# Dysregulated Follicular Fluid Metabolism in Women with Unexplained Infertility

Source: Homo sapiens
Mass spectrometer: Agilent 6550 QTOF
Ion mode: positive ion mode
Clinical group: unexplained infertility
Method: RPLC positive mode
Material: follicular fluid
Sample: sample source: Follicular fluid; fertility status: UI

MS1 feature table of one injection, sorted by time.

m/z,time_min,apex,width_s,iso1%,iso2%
166.0736,7.87,1.2e4,126,-,-
499.2262,7.87,1.0e4,34,-,-
580.2994,7.87,9.1e3,26,-,-
590.3415,7.87,9.1e3,45,-,-
237.1232,7.87,8.3e3,43,-,-
346.3260,7.87,7.4e3,21,-,-
211.1081,7.91,2.2e4,65,-,-
409.2186,7.91,1.9e4,34,-,-
225.1231,7.91,1.9e4,52,-,-
411.2287,7.91,1.8e4,26,-,-
590.3100,7.91,1.8e4,37,-,-
581.3003,7.91,1.7e4,39,-,-
335.1797,7.91,1.7e4,51,-,-
192.0901,7.91,1.5e4,51,-,-
349.1944,7.91,1.5e4,36,-,-
291.1332,7.91,1.5e4,36,-,-
257.1142,7.91,1.5e4,45,-,-
297.1794,7.91,1.4e4,61,-,-
317.1363,7.91,1.4e4,35,-,-
453.2822,7.91,1.3e4,18,-,-
317.1679,7.91,1.3e4,47,-,-
553.2683,7.91,1.1e4,27,-,-
275.1586,7.91,9.5e3,35,-,-
400.2534,7.91,9.1e3,31,-,-
576.3201,7.91,9.1e3,29,-,-
237.1587,7.91,8.6e3,21,-,-
335.2136,7.91,8.5e3,46,-,-
289.1732,7.91,8.1e3,29,-,-
180.0888,7.91,7.9e3,23,-,-
194.1060,7.91,6.7e3,10,-,-
222.0928,7.91,6.6e3,10,-,-
433.1959,7.95,2.3e4,26,-,-
167.0824,7.95,2.2e4,118,-,-
431.3089,7.95,2.1e4,60,-,-
396.3178,7.95,1.8e4,21,-,-
197.1289,7.95,1.6e4,66,-,-
255.0801,7.95,1.6e4,49,-,-
379.2974,7.95,1.3e4,31,-,-
191.0823,7.95,1.2e4,60,-,-
211.1443,7.95,1.2e4,55,-,-
